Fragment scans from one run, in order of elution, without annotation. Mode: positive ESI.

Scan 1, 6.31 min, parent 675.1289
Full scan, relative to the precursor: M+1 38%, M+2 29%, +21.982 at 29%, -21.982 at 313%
675.136	100
657.116	12
649.132	82
546.082	9
514.078	39
400.030	9
368.038	72
330.082	9
320.071	9
302.050	15

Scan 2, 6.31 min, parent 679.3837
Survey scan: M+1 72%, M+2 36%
679.378	100
675.147	29
371.776	11
368.049	11
319.945	11
308.106	11
187.124	6
172.894	6
89.085	6
44.903	6

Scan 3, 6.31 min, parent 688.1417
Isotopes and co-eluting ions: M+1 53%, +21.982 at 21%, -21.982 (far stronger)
688.143	87
679.389	21
671.117	100
536.036	26
518.047	21
439.045	17
422.010	17
346.050	13
341.059	25
250.101	77

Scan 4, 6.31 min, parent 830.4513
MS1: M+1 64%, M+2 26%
830.462	27
715.382	100
697.357	13
688.132	27
671.125	13
614.314	51
523.399	13
501.248	20
388.157	13
250.112	13

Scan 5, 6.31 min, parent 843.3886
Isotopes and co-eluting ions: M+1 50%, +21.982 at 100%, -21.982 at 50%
807.373	50
738.327	50
720.315	50
715.378	50
710.096	50
614.318	75
308.101	100
229.980	25
220.153	25
216.900	25

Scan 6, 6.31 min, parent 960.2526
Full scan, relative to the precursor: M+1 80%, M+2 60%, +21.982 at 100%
843.407	8
653.141	100
308.113	8
257.106	8
219.078	4
213.120	4
211.754	4
169.996	4
159.002	4
42.044	8

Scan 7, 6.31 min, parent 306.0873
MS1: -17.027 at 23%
243.061	20
186.031	26
181.070	20
177.036	62
140.018	16
131.046	25
130.055	100
85.041	16
84.048	16
76.043	16

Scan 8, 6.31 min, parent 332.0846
332.089	14
315.052	17
287.061	25
184.078	27
177.040	8
136.066	8
125.000	18
123.061	8
104.109	100
86.098	11

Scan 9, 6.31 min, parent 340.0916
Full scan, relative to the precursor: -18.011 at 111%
184.085	31
181.070	74
131.047	100
130.053	31
117.068	31
113.036	21
107.997	31
99.053	21
85.039	21
84.048	31

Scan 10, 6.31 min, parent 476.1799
163.063	46
148.061	5
145.052	15
134.047	100
127.040	5
116.036	11
91.041	9
88.044	9
85.032	10
74.027	7

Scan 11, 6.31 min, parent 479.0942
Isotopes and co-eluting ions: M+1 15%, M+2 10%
346.052	100
329.038	3
328.040	6
302.060	3
267.068	3
235.112	3
138.056	3

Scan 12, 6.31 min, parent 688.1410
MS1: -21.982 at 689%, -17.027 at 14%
688.143	100
671.110	75
553.083	16
536.046	22
518.047	16
479.191	16
439.039	22
346.058	45
341.067	22
250.103	63

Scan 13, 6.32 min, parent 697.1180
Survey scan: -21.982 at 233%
697.116	100
688.117	13
679.100	13
671.128	9
568.066	9
426.213	9
390.017	42
349.086	9
224.998	4
216.244	4

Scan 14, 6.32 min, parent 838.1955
838.191	100
697.108	21
691.110	14
661.360	14
429.165	14
428.060	28
390.025	14
331.186	89
308.101	14
107.013	7

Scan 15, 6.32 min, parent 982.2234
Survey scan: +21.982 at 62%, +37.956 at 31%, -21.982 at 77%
982.232	7
838.187	6
675.136	100
330.087	4

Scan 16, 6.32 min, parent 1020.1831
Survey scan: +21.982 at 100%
1020.176	71
1002.171	11
982.523	11
713.072	100
711.118	11
675.117	23
615.196	11
219.189	6
217.045	6
216.902	6

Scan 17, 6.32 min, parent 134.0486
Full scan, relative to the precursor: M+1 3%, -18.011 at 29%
88.041	9
74.027	100
70.031	36
46.030	15
43.020	40

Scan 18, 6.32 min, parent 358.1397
358.138	17
341.103	12
184.078	84
104.109	48
88.046	17
86.105	12
74.025	100
70.029	23
55.013	6
43.018	6

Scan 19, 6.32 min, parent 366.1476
220.070	100
202.063	32
162.026	24
145.055	33
130.055	30
117.041	61
91.042	27
85.032	17
84.047	12
59.059	17

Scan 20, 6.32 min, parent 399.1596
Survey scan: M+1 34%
366.120	50
250.103	100
220.078	18
136.069	81
102.056	18
101.059	18
97.028	46
70.069	18
69.031	18
61.010	18

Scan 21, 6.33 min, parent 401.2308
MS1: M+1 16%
304.177	100
286.157	61
255.153	58
171.081	47
140.085	35
130.053	47
129.103	35
116.071	58
84.082	47
70.067	78

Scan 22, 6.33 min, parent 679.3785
484.138	100
436.184	100
355.099	100
308.111	100
192.957	50
179.044	50
162.026	50
156.081	100
136.064	50
134.880	50

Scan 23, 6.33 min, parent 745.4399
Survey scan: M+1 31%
745.443	100
743.093	1
679.393	2
502.271	3
456.335	2
389.182	2
357.266	1
328.187	1
290.107	2
244.171	4

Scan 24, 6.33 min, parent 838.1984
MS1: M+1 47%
838.203	47
745.439	100
691.095	6
456.341	6
428.057	14
410.037	6
331.181	34
229.111	11
219.145	6
186.089	6

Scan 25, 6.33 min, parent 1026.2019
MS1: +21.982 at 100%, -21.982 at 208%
1026.190	41
838.223	10
719.101	100
331.178	7
330.087	7
253.972	7
212.759	7
210.900	7
168.891	7
93.921	7

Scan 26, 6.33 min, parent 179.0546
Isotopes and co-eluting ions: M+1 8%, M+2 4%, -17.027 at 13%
88.024	11
86.994	32
85.045	11
79.037	11
76.024	92
71.070	11
70.068	11
68.051	11
58.995	100
51.046	11

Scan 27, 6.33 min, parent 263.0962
164.043	30
154.053	30
136.044	100
130.053	50
116.041	30
89.023	20
84.046	88
76.022	10
71.014	10
70.068	50

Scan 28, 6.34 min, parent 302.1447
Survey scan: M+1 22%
245.118	10
184.078	8
171.083	15
143.088	59
132.071	42
104.109	8
86.064	100
84.047	5
70.064	8
58.063	5

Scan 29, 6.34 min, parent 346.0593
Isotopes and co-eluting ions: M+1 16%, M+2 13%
346.058	60
227.025	80
217.001	80
199.969	48
181.036	60
173.011	48
168.008	36
143.085	60
98.986	87
70.067	100

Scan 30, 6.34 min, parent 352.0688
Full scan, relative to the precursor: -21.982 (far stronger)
352.065	41
335.033	41
307.044	88
301.055	55
223.015	100
206.000	41
174.023	41
120.009	27
70.065	27
46.065	27

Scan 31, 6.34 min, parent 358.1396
340.141	6
184.081	80
181.043	4
166.065	6
125.003	8
104.108	100
101.027	4
86.098	12
84.047	4
60.084	4

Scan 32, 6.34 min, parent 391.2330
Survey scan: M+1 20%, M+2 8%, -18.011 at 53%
391.231	39
248.166	88
209.102	32
149.029	100
147.121	75
130.088	32
129.108	79
104.111	32
84.086	66
74.063	67

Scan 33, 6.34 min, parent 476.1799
330.064	6
248.173	6
163.065	54
145.053	7
134.047	100
116.035	12
91.042	7
88.040	14
85.032	7
74.023	6

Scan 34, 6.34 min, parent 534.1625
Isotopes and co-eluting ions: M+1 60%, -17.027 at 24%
534.167	100
436.114	40
260.077	12
258.062	24
211.029	12
192.027	12
163.074	12
134.050	30
99.059	12
74.024	12

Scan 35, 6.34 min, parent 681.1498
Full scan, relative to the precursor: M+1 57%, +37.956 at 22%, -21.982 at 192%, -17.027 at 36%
679.257	6
663.160	6
534.167	6
436.131	6
374.050	100
330.084	6
136.062	3
116.074	3
94.910	3
69.962	3

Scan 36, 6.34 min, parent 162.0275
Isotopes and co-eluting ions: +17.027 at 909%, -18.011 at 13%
135.058	6
103.044	59
102.095	89
85.032	100
60.083	85
59.075	13
58.066	16
57.035	20
44.051	10
43.018	55

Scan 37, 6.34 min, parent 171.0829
126.077	23
125.095	100
110.084	23
98.079	29
97.073	93
96.072	17
84.068	17
83.066	33
82.049	29
72.047	29

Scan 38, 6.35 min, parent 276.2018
175.125	100
158.100	59
146.083	72
116.074	38
102.095	77
100.080	67
74.062	38
70.068	73
60.058	38
44.050	29

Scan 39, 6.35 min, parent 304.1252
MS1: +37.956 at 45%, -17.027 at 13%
171.083	8
156.067	6
143.085	11
134.050	4
126.057	6
101.075	4
88.042	4
84.046	100
83.064	6
60.045	6

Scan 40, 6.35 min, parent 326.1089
211.078	63
193.063	100
165.078	25
159.964	25
156.036	25
152.035	38
145.076	25
138.060	25
124.042	63
70.067	25

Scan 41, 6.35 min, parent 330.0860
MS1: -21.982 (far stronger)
330.082	71
313.057	37
312.076	32
285.062	100
273.064	17
256.032	16
255.052	18
237.041	21
201.038	79
152.036	18

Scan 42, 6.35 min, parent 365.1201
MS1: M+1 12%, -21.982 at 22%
365.118	100
347.112	1
305.094	2
285.062	1
203.056	2
201.040	1
185.049	2
179.052	1
162.028	1
76.023	1

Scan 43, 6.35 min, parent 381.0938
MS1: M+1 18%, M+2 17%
365.121	100
347.104	4
305.102	7
266.121	4
196.015	4
147.082	4
76.024	4

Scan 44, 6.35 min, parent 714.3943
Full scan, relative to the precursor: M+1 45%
714.391	100
696.400	5
567.333	11
550.314	5
539.338	5
522.307	5
454.249	8
340.203	8
211.153	8
104.056	3

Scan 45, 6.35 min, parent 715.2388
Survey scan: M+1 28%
715.240	100
697.353	6
568.338	6
550.287	9
455.270	40
407.988	6
207.143	3
149.825	3
146.020	3
137.966	3

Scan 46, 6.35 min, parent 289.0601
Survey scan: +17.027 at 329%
243.048	46
215.051	31
186.033	100
158.042	31
140.023	77
116.020	46
112.024	62
95.063	31
76.043	31
71.071	31

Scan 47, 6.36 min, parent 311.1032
165.027	14
146.011	16
131.058	13
119.018	13
118.019	13
85.050	37
84.044	13
79.024	14
78.017	100
76.022	26

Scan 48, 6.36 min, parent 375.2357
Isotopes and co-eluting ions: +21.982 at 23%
304.179	45
201.134	100
147.112	74
140.090	30
130.092	45
129.108	30
116.071	30
112.089	30
86.099	30
84.087	30

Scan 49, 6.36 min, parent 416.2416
416.239	100
286.164	18
269.139	23
268.149	7
242.116	7
175.126	37
171.090	6
116.073	6
114.059	8
101.072	8

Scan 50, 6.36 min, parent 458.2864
416.242	100
286.160	44
214.137	29
213.131	29
197.116	29
175.128	29
129.111	29
116.074	29
110.075	29
70.068	73

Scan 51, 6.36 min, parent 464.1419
375.076	100
349.176	60
345.060	60
249.033	80
231.021	80
147.082	40
145.048	40
109.027	40
97.883	40
85.034	40

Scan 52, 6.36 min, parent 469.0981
469.096	100
289.034	16
136.842	5
136.066	11
110.073	11
109.927	5
91.931	5
82.982	5
75.918	5
54.948	5

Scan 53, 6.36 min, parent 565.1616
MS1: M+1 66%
501.270	28
490.125	70
469.090	42
445.242	28
436.114	100
362.029	28
361.077	28
353.132	42
260.071	28
258.123	28

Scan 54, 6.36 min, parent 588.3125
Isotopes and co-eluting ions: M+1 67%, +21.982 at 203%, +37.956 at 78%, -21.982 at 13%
526.126	5
385.222	15
281.097	5
280.099	9
270.157	5
215.154	5
213.131	100
204.096	5
186.085	5
126.060	5

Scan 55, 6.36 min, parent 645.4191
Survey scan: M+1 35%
645.421	100
588.324	11
499.334	11
441.067	11
385.236	16
213.131	11
154.991	5
153.071	11
118.062	5
86.988	5

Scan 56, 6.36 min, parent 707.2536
645.410	13
365.116	100
330.087	10
284.180	7
244.096	3
185.101	3
184.057	3
147.087	3
111.979	3
64.991	3

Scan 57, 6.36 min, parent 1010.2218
752.432	16
729.411	16
707.350	16
703.129	100
365.135	16
294.112	8
268.835	8
143.024	8
137.054	8
57.926	8

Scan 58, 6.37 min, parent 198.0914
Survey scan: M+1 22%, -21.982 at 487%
153.064	19
98.979	100
96.062	9
95.062	19
89.919	9
82.019	9
77.050	9
71.954	19
56.967	9
54.986	19

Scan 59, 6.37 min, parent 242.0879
184.078	94
166.068	57
137.002	48
125.003	32
106.991	10
104.111	37
99.980	7
98.976	12
86.098	100
60.082	12

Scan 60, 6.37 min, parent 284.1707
187.112	30
184.080	10
156.081	5
151.055	5
125.002	8
110.073	13
100.032	5
86.098	8
70.066	100
45.034	5

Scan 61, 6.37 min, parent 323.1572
296.815	19
231.049	15
185.042	19
177.038	100
138.056	28
131.050	55
130.053	77
126.062	38
85.039	36
84.050	19

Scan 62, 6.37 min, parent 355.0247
355.022	70
309.012	61
295.004	46
265.028	41
247.100	100
201.092	28
160.064	44
143.087	32
142.078	14
70.068	24

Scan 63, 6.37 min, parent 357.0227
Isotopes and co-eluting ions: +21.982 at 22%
357.019	49
311.014	100
297.006	62
267.022	36
247.103	96
229.164	39
201.090	29
160.064	48
143.083	36
142.090	29

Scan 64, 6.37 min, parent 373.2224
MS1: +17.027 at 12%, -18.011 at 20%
373.219	10
240.145	10
232.146	10
147.121	10
129.105	100
116.074	10
101.111	6
84.084	22
70.071	6
60.046	10

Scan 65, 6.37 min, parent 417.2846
417.283	100
287.164	7
245.121	7
241.139	5
189.167	11
175.123	5
130.090	7
86.098	7
60.081	7
46.066	3

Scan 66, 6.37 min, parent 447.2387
447.243	100
417.286	58
332.171	19
203.158	28
149.029	19
85.104	19
72.082	9
71.087	28
70.064	19
46.067	19

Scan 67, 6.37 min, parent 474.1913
345.146	4
327.132	100

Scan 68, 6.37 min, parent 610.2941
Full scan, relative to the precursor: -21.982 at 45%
610.301	100
355.078	10
327.142	4
326.141	3
309.111	4
308.104	6
267.018	3
238.124	3
221.088	9
179.056	3

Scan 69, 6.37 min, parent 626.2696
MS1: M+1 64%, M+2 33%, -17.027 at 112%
626.267	100
610.291	27
590.037	8
457.402	8
355.094	8
325.124	8
324.132	8
281.064	8
135.869	8
70.062	4

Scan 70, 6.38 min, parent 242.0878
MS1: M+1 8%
184.081	83
166.067	42
165.005	7
137.006	47
125.010	21
106.991	18
104.109	41
86.100	100
71.078	7
60.082	21

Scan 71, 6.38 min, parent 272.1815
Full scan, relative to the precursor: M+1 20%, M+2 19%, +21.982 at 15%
255.156	20
184.080	20
175.123	27
168.012	20
166.068	20
151.052	20
116.076	20
81.044	13
75.029	13
70.066	100

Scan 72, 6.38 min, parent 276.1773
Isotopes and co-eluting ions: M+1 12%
175.125	86
158.095	73
146.086	40
116.073	48
115.091	19
112.089	23
100.077	43
74.061	67
70.067	100
60.058	38

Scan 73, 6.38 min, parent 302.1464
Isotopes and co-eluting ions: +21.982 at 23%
245.127	11
181.106	3
171.081	18
143.087	95
132.068	23
86.061	100
70.066	4

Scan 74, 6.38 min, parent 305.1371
270.097	80
232.118	80
214.104	60
171.997	60
150.055	60
143.083	100
112.091	60
110.073	40
86.060	100
70.067	40

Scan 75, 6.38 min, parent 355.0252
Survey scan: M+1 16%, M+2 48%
355.027	100
309.012	87
294.999	97
265.026	45
251.006	28
247.103	93
201.092	50
160.064	69
143.088	71
70.067	39

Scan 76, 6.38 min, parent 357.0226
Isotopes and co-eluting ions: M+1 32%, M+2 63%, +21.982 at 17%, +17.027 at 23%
357.022	82
311.021	68
296.999	92
267.020	31
253.010	31
247.098	100
201.094	34
160.066	85
143.083	56
70.066	31

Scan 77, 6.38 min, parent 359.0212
359.021	67
313.020	44
299.003	63
269.017	32
247.109	100
201.092	32
171.083	32
160.066	40
143.085	51
86.064	32

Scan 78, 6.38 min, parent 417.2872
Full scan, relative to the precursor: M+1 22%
417.292	100
288.215	2
245.123	2
229.130	2
201.130	2
189.165	23
130.090	8
86.099	3
84.082	3
60.083	2

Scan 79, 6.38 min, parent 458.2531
458.259	100
417.283	91
361.197	11
343.183	15
312.180	11
197.108	11
186.093	11
156.083	11
115.088	11
70.067	11

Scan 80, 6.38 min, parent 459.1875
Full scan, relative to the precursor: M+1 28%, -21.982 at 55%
459.192	100
441.185	4
415.176	4
397.197	6
358.138	23
339.136	10
243.098	6
226.075	4
123.056	3
70.067	3

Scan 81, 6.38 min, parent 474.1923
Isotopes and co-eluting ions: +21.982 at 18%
459.192	4
327.134	100

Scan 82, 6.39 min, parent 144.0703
113.031	100
98.070	50
84.086	25
81.069	25
70.067	25
58.980	25
58.072	21
57.033	21
55.022	50
53.907	25

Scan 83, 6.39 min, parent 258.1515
184.078	13
166.067	7
125.003	33
104.111	100
86.098	23
71.074	4
60.083	7

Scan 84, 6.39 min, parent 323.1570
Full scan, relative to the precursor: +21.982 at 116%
184.081	29
177.038	63
131.050	16
130.053	55
126.060	35
125.007	40
104.111	100
98.985	12
86.100	21
84.044	19

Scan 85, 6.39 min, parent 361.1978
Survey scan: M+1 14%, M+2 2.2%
361.200	100
343.190	11
215.123	40
175.125	33
158.098	56
116.073	24
115.091	12
112.092	20
100.053	18
70.067	28

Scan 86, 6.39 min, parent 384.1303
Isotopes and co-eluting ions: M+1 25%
384.131	9
361.195	20
252.083	100
234.073	5
215.125	10
206.073	4
175.128	7
162.087	5
158.096	10
70.067	5

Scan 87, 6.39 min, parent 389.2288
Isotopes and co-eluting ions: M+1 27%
389.224	27
274.196	27
252.087	100
197.136	16
187.122	22
175.125	27
147.114	22
116.082	11
111.047	11
99.059	11

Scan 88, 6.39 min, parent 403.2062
273.126	60
256.120	40
255.115	40
249.144	40
175.126	60
171.119	40
158.096	60
113.073	40
112.089	40
70.070	100

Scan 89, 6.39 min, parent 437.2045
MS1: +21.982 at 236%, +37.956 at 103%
234.116	28
217.084	89
216.108	41
204.098	19
200.063	24
199.078	14
168.072	19
130.053	19
126.058	100
84.047	39

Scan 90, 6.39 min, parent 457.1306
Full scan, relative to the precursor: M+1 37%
439.121	100
359.160	94
243.103	32
213.133	53
195.953	21
156.080	62
126.065	21
110.075	21
99.048	21
81.036	21

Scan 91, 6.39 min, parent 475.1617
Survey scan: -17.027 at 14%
475.166	100
359.136	6
342.930	6
328.131	69
327.127	29
183.963	3
170.077	3
129.105	3
115.927	3
64.085	3

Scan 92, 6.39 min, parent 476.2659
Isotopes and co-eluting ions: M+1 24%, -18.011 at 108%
476.273	100
458.256	8
329.140	11
328.129	13
327.127	8
302.148	8
229.139	8
213.096	11
175.125	13
134.050	5

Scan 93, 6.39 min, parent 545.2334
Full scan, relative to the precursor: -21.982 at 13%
476.270	30
458.211	11
444.302	11
347.240	11
345.146	11
327.134	100
299.224	11
201.096	11
147.119	11
70.067	11

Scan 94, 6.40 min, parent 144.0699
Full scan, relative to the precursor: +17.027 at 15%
126.043	40
113.037	20
98.065	60
81.045	20
70.071	60
58.979	20
56.051	20
55.021	100
42.006	17
40.061	17

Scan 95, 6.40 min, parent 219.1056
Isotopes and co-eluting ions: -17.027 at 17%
156.066	16
128.073	6
110.063	6
98.978	6
90.058	15
85.032	6
84.046	100
82.066	6
44.051	36
41.040	6

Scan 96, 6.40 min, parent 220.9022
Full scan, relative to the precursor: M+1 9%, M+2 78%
207.884	40
204.122	80
189.099	60
164.073	40
151.863	100
88.020	40
86.051	40
84.048	40
70.066	40
62.932	40

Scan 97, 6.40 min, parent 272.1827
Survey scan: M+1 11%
272.184	16
255.151	18
213.129	16
175.126	16
151.868	13
116.073	23
112.091	16
98.061	9
70.067	100
60.057	34

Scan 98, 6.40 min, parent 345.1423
310.058	100
226.075	100
170.093	50
168.021	50
143.038	50
142.050	100
138.056	50
98.983	50
84.046	50
70.070	50

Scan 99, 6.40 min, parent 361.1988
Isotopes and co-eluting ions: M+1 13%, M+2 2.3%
361.197	100
215.121	39
175.126	37
172.114	14
158.098	57
116.073	20
115.089	12
112.091	19
100.053	17
70.067	33

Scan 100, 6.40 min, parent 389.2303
389.235	9
361.197	100
343.183	10
274.201	14
215.123	39
175.121	35
158.096	36
115.089	13
100.053	8
70.067	22

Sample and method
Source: Homo sapiens
Mass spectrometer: ABI Sciex 6600 TripleTOF
Material: breast cancer cells
Genotype: wild type
Strain: MCF-7
Sample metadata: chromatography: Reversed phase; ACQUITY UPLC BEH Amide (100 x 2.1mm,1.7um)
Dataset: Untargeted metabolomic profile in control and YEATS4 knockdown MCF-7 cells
